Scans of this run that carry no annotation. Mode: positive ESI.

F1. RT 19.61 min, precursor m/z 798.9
413.5:60
440.7:49
546.3:100
575.0:36
669.7:19
682.3:12
723.0:45
725.3:90
758.1:41
780.3:72

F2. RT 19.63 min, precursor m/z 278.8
148.9:90
154.8:27
166.6:100
167.2:16
204.6:39
221.7:31
249.8:30
263.4:30
265.4:14
266.5:6

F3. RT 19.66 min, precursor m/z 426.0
211.3:41
262.7:21
295.3:54
313.4:81
366.0:66
380.7:31
406.9:19
408.6:100
412.3:38
424.5:8

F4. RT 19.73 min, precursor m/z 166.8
73.9:8
107.0:10
120.1:17
134.7:23
148.9:100
149.5:8
151.5:5
152.5:26
165.0:7
166.4:11

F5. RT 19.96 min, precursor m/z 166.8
103.8:9
119.1:6
120.1:29
120.8:14
134.7:36
147.6:4
149.0:100
152.6:60
166.7:22

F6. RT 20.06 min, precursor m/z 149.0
84.6:5
90.1:6
115.7:10
116.7:100
118.7:8
134.5:36
148.6:12

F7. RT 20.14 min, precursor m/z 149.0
85.1:10
101.8:4
102.7:8
106.8:13
116.0:27
116.7:100
130.0:4
134.6:49
148.7:5

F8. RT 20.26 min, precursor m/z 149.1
72.9:5
101.8:4
115.9:6
116.6:100
129.9:5
134.6:42

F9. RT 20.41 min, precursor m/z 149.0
116.7:100
133.9:8
134.7:35
135.4:6

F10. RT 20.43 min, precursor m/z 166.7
119.9:37
134.7:33
148.9:100
149.6:5
152.1:17
163.1:5

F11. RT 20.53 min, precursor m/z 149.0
72.9:5
101.7:10
116.7:100
129.9:21
134.7:7
148.8:18

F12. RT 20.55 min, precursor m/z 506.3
290.7:10
293.7:24
311.0:100
317.4:60
363.7:19
392.6:16
432.1:25
481.0:14
485.6:48
492.8:27

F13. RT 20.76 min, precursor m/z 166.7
120.0:66
121.4:5
134.7:22
138.7:8
148.8:100
151.7:6
152.5:13
153.7:9
163.0:10
166.7:31

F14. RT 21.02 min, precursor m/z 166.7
119.9:48
134.5:23
147.9:6
149.0:100
152.5:30
166.7:17

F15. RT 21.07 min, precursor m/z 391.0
149.0:100
166.7:65
180.7:5
260.4:14
278.7:71

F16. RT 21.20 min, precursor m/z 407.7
148.9:100
260.6:18
278.8:46
302.4:49
311.9:22
325.8:28
386.6:40
389.7:46
390.9:25
396.6:18

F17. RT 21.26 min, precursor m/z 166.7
104.7:4
120.0:41
134.5:6
148.9:100
152.5:22
162.8:14
166.6:6

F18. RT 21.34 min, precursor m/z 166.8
119.0:5
120.0:36
124.7:5
134.7:35
148.9:100
152.5:43
166.6:10

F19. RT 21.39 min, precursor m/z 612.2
267.1:25
268.9:47
270.7:78
286.8:31
355.1:36
356.1:61
356.9:57
414.6:24
455.5:66
596.0:100

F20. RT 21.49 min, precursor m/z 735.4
344.9:21
376.9:13
542.4:36
636.5:100
665.8:49
678.7:36
689.1:55
689.8:92
703.6:38
718.2:32

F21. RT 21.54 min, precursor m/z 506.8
258.6:54
294.3:27
317.0:36
360.5:26
369.3:52
443.5:42
459.9:18
460.9:49
472.4:22
478.2:100

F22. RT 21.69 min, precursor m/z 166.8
74.9:9
80.9:6
120.1:41
133.7:8
134.7:27
147.7:8
148.9:100
152.6:29
163.1:16
166.8:13

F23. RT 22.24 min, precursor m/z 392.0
149.0:100
166.1:4
166.8:52
180.7:4
260.4:16
278.8:61

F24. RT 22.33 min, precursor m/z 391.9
149.0:100
166.8:47
180.7:6
260.5:20
278.8:59

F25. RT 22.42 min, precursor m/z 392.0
149.0:100
166.7:63
180.7:5
260.3:9
278.8:66

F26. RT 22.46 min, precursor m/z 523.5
225.6:64
327.8:64
396.7:49
403.9:96
411.0:52
416.4:56
486.8:75
492.3:77
511.1:100
520.0:78

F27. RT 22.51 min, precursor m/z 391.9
149.0:100
166.7:61
260.3:17
278.1:6
278.7:70

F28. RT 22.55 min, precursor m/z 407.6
132.7:60
166.9:56
277.7:42
279.0:100
338.7:37
347.1:36
364.0:86
386.7:86
388.8:45
391.9:78

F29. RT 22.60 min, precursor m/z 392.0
112.5:4
149.0:100
166.7:45
260.5:11
278.7:59

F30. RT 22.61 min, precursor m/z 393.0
149.0:100
150.0:50
163.1:9
164.0:8
166.8:55
167.8:21
260.3:13
261.6:13
278.8:29
279.8:57

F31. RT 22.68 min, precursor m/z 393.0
112.4:7
149.0:100
150.1:59
164.0:6
166.7:57
167.7:30
180.7:7
261.6:21
278.8:40
279.8:65

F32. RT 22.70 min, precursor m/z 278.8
112.5:6
148.4:10
149.1:100
162.8:7
166.6:94
174.9:6
203.6:8
204.7:16
219.5:14
264.8:14

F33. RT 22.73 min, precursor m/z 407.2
149.0:63
165.2:61
166.7:34
316.0:25
371.3:33
375.0:30
378.9:100
388.1:85
392.6:88
407.0:31

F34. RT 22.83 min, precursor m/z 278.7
118.6:21
148.9:100
163.0:20
166.7:54
181.0:6
204.5:49
219.5:13
223.0:4
249.7:10
263.1:7

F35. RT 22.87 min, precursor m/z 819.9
429.0:100
460.7:67
475.1:14
492.6:52
690.3:51
708.9:19
756.0:27
783.3:40
798.3:82
802.4:5

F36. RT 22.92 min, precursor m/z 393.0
149.0:100
150.0:36
151.0:5
166.8:34
167.8:22
260.5:7
261.6:14
278.8:28
279.8:45
280.7:14

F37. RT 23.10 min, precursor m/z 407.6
165.0:86
166.7:13
275.7:19
278.5:13
347.8:48
381.8:13
383.0:36
388.9:100
390.6:10
392.4:36

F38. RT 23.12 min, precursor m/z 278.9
91.8:25
148.9:59
166.7:100
204.5:55
232.0:8
232.9:8
237.0:11
246.1:8
260.7:16
279.1:17

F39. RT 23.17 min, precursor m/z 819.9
507.7:37
541.7:68
547.0:42
562.2:25
607.1:100
718.9:22
735.0:55
760.6:28
773.4:30
782.3:37

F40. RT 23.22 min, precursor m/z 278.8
148.7:7
166.7:100
203.7:6
204.7:19
222.7:14
260.9:12
262.0:6
264.2:24
278.7:6

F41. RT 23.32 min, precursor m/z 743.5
381.2:49
474.6:39
496.1:16
580.9:31
625.8:47
645.9:16
696.9:39
714.8:21
731.3:100
743.2:34

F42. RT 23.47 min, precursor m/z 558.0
264.2:12
403.0:13
444.8:22
473.4:29
484.7:23
494.9:100
511.2:28
527.2:24
528.4:12
541.1:25

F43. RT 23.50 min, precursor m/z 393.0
149.0:100
150.0:59
166.8:61
167.7:23
168.7:6
260.3:6
261.1:20
278.8:33
279.8:54
280.8:11

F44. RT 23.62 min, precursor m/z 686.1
269.8:38
285.7:31
358.4:100
360.2:30
372.6:40
429.2:67
430.8:98
573.0:53
610.4:63
649.2:41

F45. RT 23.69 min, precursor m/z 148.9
115.7:12
116.6:100
117.3:5
120.3:12
129.9:29
134.6:38
148.6:17

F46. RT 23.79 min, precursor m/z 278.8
148.8:100
165.8:11
166.9:22
204.8:51
211.9:9
231.9:8
232.9:8
261.0:10
264.1:7
265.8:9

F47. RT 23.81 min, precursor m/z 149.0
84.9:6
116.6:100
133.7:5
134.6:28

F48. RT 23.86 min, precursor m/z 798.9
429.7:100
569.1:33
632.4:42
682.1:69
687.3:26
707.8:82
734.3:84
755.4:67
781.3:67
788.4:86

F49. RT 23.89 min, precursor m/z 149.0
72.8:6
115.9:5
116.6:100
129.0:9
130.8:9
132.6:6
134.6:37
148.6:11

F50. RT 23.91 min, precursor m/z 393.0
149.0:100
150.0:49
166.8:71
167.7:24
180.9:6
260.5:9
261.5:12
278.7:25
279.8:66

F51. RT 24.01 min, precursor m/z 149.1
84.0:5
113.3:6
116.6:100
133.5:12
134.6:33

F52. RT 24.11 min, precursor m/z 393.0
149.0:100
150.0:61
166.8:59
167.7:26
260.2:8
260.9:8
261.5:15
278.8:38
279.8:65
280.7:9

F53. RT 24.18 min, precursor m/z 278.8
143.6:12
148.9:100
165.9:14
166.7:59
204.0:25
204.7:48
263.7:14
271.0:46
272.6:17
279.2:22

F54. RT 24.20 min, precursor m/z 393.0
149.0:100
150.1:49
166.8:48
167.8:26
168.7:4
180.9:6
260.9:13
261.6:8
278.8:24
279.7:57

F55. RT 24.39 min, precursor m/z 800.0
439.5:43
557.1:79
561.4:30
573.0:35
575.1:39
672.9:40
683.4:95
686.1:100
763.9:54
800.0:100

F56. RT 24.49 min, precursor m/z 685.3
334.4:17
352.5:17
373.5:18
428.9:31
429.9:21
573.1:100
603.1:21
604.0:46
604.8:21
685.0:40

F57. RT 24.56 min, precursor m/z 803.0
412.9:100
533.7:32
596.2:35
674.6:30
694.7:59
739.2:53
784.9:27
785.7:90
794.8:50
803.3:66

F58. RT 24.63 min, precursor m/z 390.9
149.0:100
163.0:6
166.7:55
180.7:5
260.0:6
260.7:10
278.7:66

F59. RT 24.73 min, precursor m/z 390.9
149.0:100
163.1:6
166.7:50
180.6:6
260.5:14
278.7:68

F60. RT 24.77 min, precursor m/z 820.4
344.7:44
461.5:18
478.6:59
596.8:30
624.2:79
651.5:47
771.4:6
773.9:28
788.2:100
800.3:71

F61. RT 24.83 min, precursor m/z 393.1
149.0:100
150.0:47
166.7:47
167.8:27
168.8:9
260.4:8
261.5:18
278.8:38
279.8:65
280.7:9

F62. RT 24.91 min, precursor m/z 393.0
113.7:6
149.0:100
150.0:48
166.7:50
167.7:26
181.6:5
260.4:8
261.5:19
278.8:33
279.8:44

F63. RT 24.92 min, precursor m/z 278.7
149.0:100
162.7:8
166.8:64
200.9:7
204.7:34
222.4:13
223.1:7
259.9:9

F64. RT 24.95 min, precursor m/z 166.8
119.8:33
135.0:4
135.7:12
138.4:6
148.9:100
152.3:9
166.6:11

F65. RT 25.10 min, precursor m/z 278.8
113.3:9
149.0:43
166.8:100
181.1:13
204.7:25
242.3:10
250.8:6

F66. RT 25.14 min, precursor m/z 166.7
120.0:10
125.1:4
132.8:5
133.7:5
134.6:14
149.0:100
152.7:14
162.8:7

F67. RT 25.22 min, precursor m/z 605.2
313.5:34
357.0:20
381.6:18
425.4:54
464.0:31
478.6:26
492.9:19
549.2:74
549.8:22
595.1:100

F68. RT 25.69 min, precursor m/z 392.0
149.0:100
163.1:6
166.7:63
180.8:4
260.4:17
278.7:66

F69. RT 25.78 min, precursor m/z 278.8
146.8:19
148.8:75
166.7:100
204.6:27
221.5:8
260.8:22
263.7:5
279.0:5

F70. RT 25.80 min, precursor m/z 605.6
257.2:19
313.5:15
369.7:17
418.9:22
425.7:80
478.3:15
492.9:67
549.3:70
595.0:100
596.2:31

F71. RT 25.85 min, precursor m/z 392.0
149.0:100
166.7:54
260.5:17
278.8:61

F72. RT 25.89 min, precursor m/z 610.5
251.0:8
268.9:12
282.9:8
284.7:55
298.6:15
354.8:100
370.9:22
372.3:12
386.2:17
553.1:10

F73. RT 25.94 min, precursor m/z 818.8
505.9:70
544.7:43
623.3:41
653.7:33
663.4:31
688.8:43
729.9:35
772.1:100
777.6:33
800.1:34

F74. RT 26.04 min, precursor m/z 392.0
112.7:4
149.0:100
163.0:5
166.8:49
180.8:4
260.4:15
278.7:75

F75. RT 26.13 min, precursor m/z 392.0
149.0:100
166.7:54
180.7:5
259.7:4
260.5:16
278.1:7
278.8:51

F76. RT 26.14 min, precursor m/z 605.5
369.5:22
370.4:14
417.9:6
418.8:6
425.6:35
482.9:19
493.2:53
549.2:46
595.0:100
596.1:15

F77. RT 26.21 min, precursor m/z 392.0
149.0:100
163.0:4
166.8:54
180.7:6
260.4:18
278.8:69

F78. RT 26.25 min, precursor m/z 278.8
149.0:55
166.6:100
180.7:11

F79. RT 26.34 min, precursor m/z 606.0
313.6:8
369.9:25
410.1:8
425.7:48
426.4:10
482.9:22
493.2:65
549.4:56
595.0:100
596.1:20

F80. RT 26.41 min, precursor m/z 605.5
369.6:24
370.5:8
425.6:62
482.8:11
493.2:72
513.8:9
549.0:55
549.7:19
595.0:100
596.0:25

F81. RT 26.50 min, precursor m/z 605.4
306.5:22
369.8:24
425.8:30
437.5:10
441.4:13
482.9:31
493.1:48
549.2:77
595.0:100
596.1:20

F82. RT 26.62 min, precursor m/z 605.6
257.8:6
313.7:7
369.5:34
425.9:57
483.0:17
493.2:50
514.4:8
549.3:67
595.0:100
596.0:15

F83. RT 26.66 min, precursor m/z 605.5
329.3:8
369.7:16
410.0:18
425.6:32
482.9:20
493.2:75
549.2:54
549.8:12
595.1:100
596.0:15

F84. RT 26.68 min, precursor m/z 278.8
148.8:52
162.8:14
166.1:15
166.8:100
260.9:6

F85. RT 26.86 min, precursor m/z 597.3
249.5:61
342.0:49
354.7:58
361.6:73
386.2:60
410.2:41
417.5:60
466.7:96
541.1:64
579.0:100

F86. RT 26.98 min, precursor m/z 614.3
265.9:22
332.9:49
368.0:34
523.1:22
532.5:100
569.1:71
575.5:81
577.0:32
586.1:23
612.0:25

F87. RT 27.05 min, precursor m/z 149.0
81.0:9
84.8:7
115.9:6
116.6:100
118.0:6
120.8:45
130.1:4
131.1:13
133.2:14
134.5:29

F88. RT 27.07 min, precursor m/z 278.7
148.9:31
166.6:100
174.9:12
179.6:9
180.4:8

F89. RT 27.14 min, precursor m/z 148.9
90.8:24
101.6:4
116.1:33
116.8:100
120.7:32
130.0:10
134.4:29

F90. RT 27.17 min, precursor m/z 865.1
334.6:43
362.9:36
365.5:29
366.4:65
473.8:28
474.9:44
490.9:25
492.1:58
500.6:37
506.2:100

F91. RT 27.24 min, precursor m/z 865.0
334.4:79
352.7:41
364.3:42
475.1:86
491.3:26
505.8:100
591.6:26
671.1:27
753.4:23
831.8:26

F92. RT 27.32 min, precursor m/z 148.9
101.8:25
116.7:100
129.0:10
129.7:11
130.8:9
133.7:15
149.0:5

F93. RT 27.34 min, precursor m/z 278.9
112.8:9
149.0:77
150.9:5
162.9:6
166.7:100
205.0:4
257.7:17

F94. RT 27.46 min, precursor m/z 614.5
194.5:32
320.1:48
322.5:34
433.8:31
481.7:64
498.4:69
499.9:56
512.4:32
532.4:32
569.0:100

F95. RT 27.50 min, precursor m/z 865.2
339.2:12
394.9:16
474.8:35
477.1:11
503.9:14
506.5:100
739.6:13
814.5:12
834.2:20
846.5:10

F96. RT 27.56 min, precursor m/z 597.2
354.9:93
361.6:66
386.6:42
417.5:65
454.6:36
466.8:53
484.8:35
498.8:31
541.0:46
579.2:100

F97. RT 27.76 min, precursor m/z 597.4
249.6:40
298.5:46
305.7:65
354.5:54
418.1:35
466.8:83
485.0:68
498.5:100
541.3:45
579.0:73

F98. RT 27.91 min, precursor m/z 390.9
112.7:5
149.0:100
163.1:5
166.7:60
180.8:6
260.4:17
278.7:69

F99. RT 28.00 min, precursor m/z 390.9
112.7:4
149.0:100
163.1:4
166.7:49
180.8:6
260.5:9
278.7:73

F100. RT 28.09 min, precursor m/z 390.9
149.0:100
166.7:54
260.5:18
278.7:67

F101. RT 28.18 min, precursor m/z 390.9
112.7:5
149.0:100
163.0:4
166.7:67
180.7:5
259.9:6
260.6:8
278.7:72

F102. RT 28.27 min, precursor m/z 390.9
149.0:100
166.7:55
260.5:14
278.7:65

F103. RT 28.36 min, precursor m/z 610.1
266.9:12
269.0:8
284.7:32
298.6:11
354.8:100
370.6:7
372.2:4
386.3:15
414.7:9

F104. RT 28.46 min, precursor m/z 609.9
238.5:5
266.8:11
269.0:8
282.6:4
284.8:51
298.7:19
354.8:100
370.7:9
414.9:6
576.6:4

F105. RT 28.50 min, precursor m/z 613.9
357.9:29
377.6:20
418.1:24
462.9:75
480.5:27
498.8:87
499.8:46
575.1:100
576.0:47
611.0:23

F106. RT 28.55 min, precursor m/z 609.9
238.3:8
264.9:8
267.0:19
268.8:12
284.7:100
298.5:48
354.8:92
370.6:16
372.5:10
415.0:15

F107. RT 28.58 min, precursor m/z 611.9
267.9:10
284.7:36
285.7:35
286.6:9
298.5:13
299.7:16
354.9:80
355.8:100
356.7:31
371.2:10

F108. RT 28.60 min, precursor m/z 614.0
184.7:21
252.6:21
356.5:20
357.9:23
368.1:21
386.7:30
462.9:37
498.7:77
575.0:100
610.8:29

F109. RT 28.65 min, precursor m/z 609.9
238.6:5
267.0:10
268.8:10
284.7:36
298.6:18
354.9:100
370.8:5

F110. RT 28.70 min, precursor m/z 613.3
284.4:22
285.8:26
300.8:25
355.9:38
356.8:78
357.8:91
361.6:27
462.8:79
498.7:36
574.9:100

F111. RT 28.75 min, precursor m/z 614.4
315.3:48
358.7:39
456.9:36
462.8:49
481.1:30
499.0:43
569.0:100
575.2:59
576.0:91
610.8:32

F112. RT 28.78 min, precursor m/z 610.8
238.5:9
266.9:18
269.1:4
269.9:5
284.7:49
285.7:7
298.8:13
354.9:100
355.8:28
370.7:4

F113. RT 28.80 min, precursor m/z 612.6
268.8:10
270.8:9
284.2:24
285.1:12
286.8:23
298.7:18
300.6:16
354.8:38
355.7:39
356.8:100

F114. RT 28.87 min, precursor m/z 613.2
264.4:24
285.7:47
354.8:27
356.0:37
356.9:100
357.9:74
418.0:30
462.8:53
498.8:52
575.1:81

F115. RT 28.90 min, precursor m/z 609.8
267.0:4
268.9:5
280.9:5
284.7:30
298.6:15
354.9:100
370.7:6

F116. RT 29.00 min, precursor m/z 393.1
112.7:8
149.0:100
150.0:69
150.9:8
166.8:63
167.7:32
260.3:11
261.3:26
278.8:26
279.7:55

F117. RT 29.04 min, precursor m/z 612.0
239.0:11
269.0:11
284.0:10
284.8:21
285.8:55
298.6:24
354.9:100
355.8:82
356.9:56
370.7:12

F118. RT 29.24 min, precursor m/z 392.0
149.0:100
166.8:50
260.1:9
260.7:9
278.7:68

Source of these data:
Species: Pseudomonas aeruginosa
Instrument: LCQ Advantage
Run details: treatment: untreated; strain: PA14
Data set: Biofilm inhibitor taurolithocholic acid alters colony morphology, specialized metabolism, and virulence of Pseudomonas aeruginosa
